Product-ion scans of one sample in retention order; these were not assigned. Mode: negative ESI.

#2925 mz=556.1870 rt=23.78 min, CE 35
msms = [(179.061, 37), (229.860, 33), (304.026, 19), (336.799, 18), (338.277, 14), (380.405, 13), (383.331, 40), (411.365, 19), (424.162, 100), (441.517, 12), (452.271, 48), (484.582, 10), (510.415, 17), (512.317, 22)]

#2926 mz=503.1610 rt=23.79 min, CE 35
msms = [(171.967, 2), (179.091, 3), (254.268, 2), (287.966, 4), (302.811, 3), (304.061, 5), (306.190, 2), (307.230, 6), (315.659, 5), (320.047, 5), (322.213, 100), (340.143, 3), (361.282, 3), (374.357, 5), (385.205, 10), (456.738, 25), (457.381, 5), (458.874, 7), (464.066, 3), (467.186, 8), (485.127, 31)]

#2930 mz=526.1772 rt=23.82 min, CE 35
msms = [(156.947, 11), (305.020, 17), (320.952, 15), (339.295, 28), (359.043, 100), (363.444, 27), (383.203, 19), (407.841, 7), (409.241, 22), (410.375, 44), (411.457, 70), (422.136, 15), (434.280, 80), (435.410, 60), (437.920, 31), (453.186, 8), (482.085, 82), (483.372, 19), (509.163, 25)]

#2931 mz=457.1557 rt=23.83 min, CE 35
msms = [(137.849, 19), (198.171, 38), (226.140, 20), (237.093, 59), (277.001, 31), (279.180, 51), (293.298, 37), (296.327, 75), (322.209, 44), (325.285, 36), (325.989, 32), (328.223, 17), (333.311, 23), (342.025, 18), (362.321, 100), (367.909, 71), (371.063, 76), (380.162, 24), (393.059, 33), (398.133, 27), (439.197, 65), (440.264, 15)]

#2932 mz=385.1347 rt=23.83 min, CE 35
msms = [(339.293, 9), (340.186, 100)]

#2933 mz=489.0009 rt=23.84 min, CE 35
msms = [(409.111, 100)]

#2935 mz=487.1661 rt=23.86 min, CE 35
msms = [(145.094, 18), (167.052, 23), (199.021, 9), (224.938, 23), (243.277, 7), (251.097, 17), (260.182, 11), (290.115, 7), (293.275, 5), (299.122, 15), (306.228, 22), (307.300, 18), (309.059, 9), (310.241, 43), (325.288, 26), (339.351, 14), (341.293, 17), (343.134, 57), (350.823, 31), (371.276, 11), (394.924, 52), (397.181, 41), (399.246, 18), (406.407, 8), (415.845, 10), (425.486, 16), (441.175, 33), (442.835, 100), (443.475, 12), (456.243, 75), (459.084, 9), (468.481, 46), (469.237, 32)]

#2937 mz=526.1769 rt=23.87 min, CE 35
msms = [(299.088, 12), (307.212, 6), (317.030, 19), (326.793, 9), (345.950, 11), (359.122, 100), (390.017, 5), (392.464, 16), (396.172, 6), (415.064, 16), (417.203, 21), (434.462, 9), (435.099, 26), (436.826, 27), (439.202, 32), (466.216, 20), (482.062, 5), (483.433, 4), (508.090, 12), (509.277, 16)]

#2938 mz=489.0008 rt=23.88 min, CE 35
msms = [(241.059, 3), (409.090, 100)]

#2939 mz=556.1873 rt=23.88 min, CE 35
msms = [(243.122, 8), (375.029, 100), (376.174, 30), (382.180, 26), (410.494, 33), (422.225, 43), (440.216, 44), (466.266, 10), (477.167, 20), (510.317, 71), (512.461, 30), (537.351, 44), (538.508, 28)]

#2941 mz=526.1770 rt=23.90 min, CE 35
msms = [(185.830, 18), (199.966, 9), (242.041, 19), (345.318, 72), (359.031, 100), (370.226, 55), (390.182, 22), (397.318, 22), (408.181, 23), (426.345, 19), (434.470, 7), (435.118, 12), (438.284, 62), (481.811, 43), (490.238, 9)]

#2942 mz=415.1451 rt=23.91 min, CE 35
msms = [(369.196, 100)]

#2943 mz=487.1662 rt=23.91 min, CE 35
msms = [(180.964, 12), (249.199, 17), (306.027, 9), (322.236, 22), (324.296, 15), (325.147, 11), (340.934, 73), (342.413, 10), (343.242, 49), (356.350, 4), (367.387, 5), (385.381, 5), (391.176, 17), (397.174, 21), (398.901, 10), (400.037, 7), (419.138, 6), (442.198, 31), (442.990, 77), (457.274, 7), (460.354, 10), (468.318, 91), (469.238, 100)]

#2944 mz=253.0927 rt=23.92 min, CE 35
msms = [(107.119, 2), (117.034, 7), (132.910, 3), (136.158, 2), (137.030, 4), (143.983, 3), (164.813, 3), (206.952, 100), (209.151, 5), (220.991, 3), (233.044, 19), (234.966, 3)]

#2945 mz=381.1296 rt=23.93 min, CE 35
msms = [(199.071, 3), (201.161, 10), (226.102, 3), (243.214, 10), (261.096, 100), (273.180, 4), (291.090, 2), (319.287, 3), (337.061, 2), (363.250, 26)]

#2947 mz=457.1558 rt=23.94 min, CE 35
msms = [(143.069, 8), (145.133, 9), (173.149, 7), (230.906, 12), (231.796, 17), (237.125, 18), (241.127, 41), (254.072, 16), (276.170, 20), (281.302, 24), (339.246, 14), (341.323, 70), (352.873, 20), (368.774, 8), (371.026, 5), (381.289, 10), (385.281, 5), (397.218, 28), (411.206, 100), (413.224, 17), (421.216, 21), (425.080, 4), (427.145, 10), (438.248, 11), (439.304, 79)]

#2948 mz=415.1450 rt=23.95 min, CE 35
msms = [(307.075, 2), (369.299, 100)]

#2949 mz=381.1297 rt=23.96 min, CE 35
msms = [(199.095, 2), (201.021, 12), (243.173, 8), (261.091, 100), (273.183, 8), (291.151, 3), (337.220, 2), (363.183, 26)]

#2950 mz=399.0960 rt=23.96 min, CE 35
msms = [(163.062, 3), (180.073, 48), (217.976, 100)]

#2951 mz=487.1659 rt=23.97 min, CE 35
msms = [(145.109, 16), (147.079, 15), (242.771, 20), (265.139, 11), (268.085, 8), (295.114, 11), (298.991, 15), (305.302, 7), (310.936, 6), (325.184, 37), (341.149, 44), (343.258, 11), (356.271, 5), (356.982, 20), (366.228, 15), (370.278, 7), (371.970, 6), (382.004, 7), (383.348, 6), (389.322, 17), (413.053, 38), (441.059, 31), (442.348, 24), (443.304, 6), (451.193, 3), (468.149, 12), (469.230, 100), (470.475, 27)]

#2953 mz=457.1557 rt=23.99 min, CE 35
msms = [(180.061, 6), (193.138, 4), (221.226, 4), (231.916, 6), (258.880, 8), (276.181, 3), (291.140, 2), (337.285, 14), (338.098, 3), (339.066, 10), (341.250, 100), (353.219, 3), (368.942, 15), (371.319, 5), (376.974, 2), (381.268, 2), (397.330, 7), (411.192, 22), (419.290, 7), (424.913, 3), (435.521, 5), (437.216, 2), (438.837, 6), (439.462, 6)]

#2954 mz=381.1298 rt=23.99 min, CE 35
msms = [(199.130, 3), (201.077, 8), (226.128, 3), (243.195, 10), (261.185, 100), (273.124, 5), (291.196, 3), (301.131, 3), (319.302, 2), (337.207, 2), (363.173, 27)]

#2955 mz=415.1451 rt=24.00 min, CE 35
msms = [(341.208, 2), (369.261, 100)]

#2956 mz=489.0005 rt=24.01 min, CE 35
msms = [(240.957, 2), (321.066, 2), (409.060, 100)]

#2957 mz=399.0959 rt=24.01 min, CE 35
msms = [(163.122, 7), (180.086, 52), (217.996, 100), (353.175, 4)]

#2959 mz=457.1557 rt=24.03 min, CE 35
msms = [(156.989, 3), (161.185, 3), (179.947, 4), (238.252, 4), (250.075, 6), (281.129, 5), (295.167, 4), (309.238, 3), (310.865, 2), (327.952, 6), (334.375, 3), (339.247, 9), (341.218, 100), (342.154, 2), (369.225, 10), (383.123, 5), (393.216, 2), (394.125, 4), (395.371, 5), (397.398, 7), (411.133, 14), (413.091, 12), (420.944, 2), (438.214, 4), (439.320, 26)]

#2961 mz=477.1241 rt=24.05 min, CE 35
msms = [(136.982, 6), (139.003, 5), (157.068, 11), (161.051, 18), (174.837, 17), (185.104, 8), (201.137, 5), (202.944, 8), (217.025, 25), (239.170, 5), (241.141, 3), (256.152, 11), (256.985, 10), (275.066, 5), (277.068, 34), (287.310, 19), (296.267, 3), (301.236, 9), (319.339, 9), (337.198, 78), (356.262, 6), (361.314, 4), (412.953, 11), (414.319, 5), (417.125, 19), (419.005, 5), (419.772, 3), (427.287, 4), (431.176, 100), (433.073, 19), (441.225, 24), (445.303, 9), (449.211, 4), (458.406, 10), (459.258, 70), (460.391, 11)]

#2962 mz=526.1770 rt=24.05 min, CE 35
msms = [(167.103, 23), (186.047, 52), (206.831, 24), (240.161, 12), (244.776, 13), (250.301, 17), (257.020, 20), (284.182, 26), (303.210, 21), (309.351, 56), (321.106, 20), (359.021, 100), (360.021, 70), (361.011, 41), (365.368, 38), (376.409, 26), (384.091, 41), (394.410, 28), (423.869, 13), (449.914, 53), (456.227, 43), (482.152, 5), (484.366, 50), (485.521, 11), (492.311, 29), (493.288, 13), (497.946, 13), (509.425, 32), (510.084, 23)]

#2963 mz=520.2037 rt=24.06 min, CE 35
msms = [(339.273, 100), (460.415, 4), (476.185, 2), (502.322, 7)]

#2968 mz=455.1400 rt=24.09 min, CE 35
msms = [(148.949, 3), (236.908, 4), (273.969, 2), (322.140, 3), (339.166, 100), (340.216, 5), (355.222, 4), (363.172, 2), (366.194, 3), (383.220, 12), (397.004, 2), (409.218, 37), (411.138, 10), (419.382, 3), (437.163, 9), (438.039, 3)]

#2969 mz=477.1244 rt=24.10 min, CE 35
msms = [(134.973, 5), (139.068, 12), (140.971, 6), (147.123, 6), (157.003, 24), (175.166, 7), (180.936, 8), (193.029, 12), (201.126, 13), (207.118, 7), (211.903, 9), (217.208, 14), (220.130, 4), (256.029, 7), (277.169, 71), (283.108, 6), (287.278, 27), (289.901, 4), (301.251, 8), (315.197, 6), (319.069, 11), (321.263, 5), (337.140, 100), (347.039, 6), (355.165, 22), (356.151, 6), (385.141, 11), (389.230, 6), (391.381, 9), (415.223, 4), (417.213, 14), (431.059, 29), (433.127, 26), (445.167, 8), (459.296, 59), (463.336, 4)]

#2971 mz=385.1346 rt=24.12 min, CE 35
msms = [(339.191, 100)]

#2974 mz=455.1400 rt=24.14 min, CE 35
msms = [(220.863, 3), (316.862, 3), (339.271, 100), (341.367, 6), (361.155, 3), (364.406, 3), (370.779, 4), (383.277, 4), (390.930, 5), (409.268, 8), (437.316, 8)]

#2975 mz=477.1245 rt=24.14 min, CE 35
msms = [(139.064, 11), (142.958, 11), (151.102, 4), (156.914, 27), (161.078, 10), (165.177, 8), (174.995, 31), (179.137, 6), (180.990, 10), (199.073, 6), (217.150, 9), (219.084, 7), (257.230, 6), (259.171, 8), (263.193, 6), (277.082, 45), (287.052, 8), (301.276, 22), (306.136, 5), (319.141, 33), (327.330, 5), (337.270, 100), (357.409, 5), (383.320, 5), (385.096, 5), (385.783, 8), (413.008, 6), (415.225, 12), (417.281, 22), (418.725, 6), (430.398, 11), (431.269, 26), (433.300, 10), (444.958, 13), (459.139, 89), (460.268, 7)]

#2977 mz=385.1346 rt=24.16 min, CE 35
msms = [(339.139, 100)]

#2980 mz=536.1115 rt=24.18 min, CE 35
msms = [(179.053, 7), (197.101, 6), (252.239, 4), (254.045, 15), (262.915, 3), (272.078, 6), (288.055, 3), (295.194, 2), (311.261, 2), (319.967, 5), (323.219, 13), (341.137, 22), (354.998, 4), (357.272, 4), (373.181, 35), (383.114, 18), (395.134, 5), (405.255, 2), (407.205, 34), (408.188, 5), (415.235, 4), (417.251, 7), (426.192, 9), (433.318, 4), (434.227, 5), (435.231, 15), (440.270, 7), (452.207, 36), (458.080, 10), (461.136, 7), (470.254, 89), (484.217, 28), (500.249, 9), (502.249, 65), (518.164, 100)]

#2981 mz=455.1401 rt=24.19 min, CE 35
msms = [(191.187, 2), (210.104, 3), (321.295, 5), (339.280, 100), (369.210, 6), (370.140, 6), (370.951, 3), (383.337, 6), (409.008, 14), (410.822, 6), (437.141, 11)]

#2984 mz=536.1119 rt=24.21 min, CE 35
msms = [(179.223, 3), (197.003, 9), (252.196, 3), (254.074, 18), (272.246, 5), (288.159, 3), (306.022, 3), (319.967, 7), (323.196, 18), (341.190, 25), (355.133, 3), (357.349, 3), (373.191, 22), (382.356, 5), (383.283, 12), (389.020, 4), (395.165, 7), (401.147, 3), (406.491, 3), (407.151, 20), (408.275, 4), (424.362, 3), (426.176, 4), (433.151, 4), (434.269, 3), (435.324, 11), (440.193, 5), (449.225, 4), (452.183, 32), (458.129, 6), (461.259, 7), (470.287, 100), (484.269, 23), (500.308, 5), (502.296, 51), (518.135, 94)]

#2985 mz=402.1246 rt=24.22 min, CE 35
msms = [(139.117, 7), (225.112, 3), (243.160, 11), (251.818, 4), (271.050, 8), (280.142, 10), (284.252, 25), (302.266, 6), (304.202, 16), (312.263, 7), (318.138, 26), (322.753, 6), (339.785, 9), (343.140, 17), (356.104, 100), (357.883, 44), (368.166, 23), (384.372, 83)]

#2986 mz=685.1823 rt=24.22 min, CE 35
msms = [(216.961, 2), (303.228, 8), (320.937, 7), (345.004, 5), (363.029, 5), (437.129, 3), (479.032, 5), (497.204, 2), (521.177, 21), (539.254, 11), (581.318, 27), (625.176, 76), (667.270, 100)]

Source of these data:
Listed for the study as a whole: Petroselinum crispum, blank sample
MS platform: LTQ-FT (Thermo Fisher Scientific)
Run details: tissue: root; cultivar: Paramount; treatment: cultivation shelf grown
Data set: LC-MS analysis of parsley
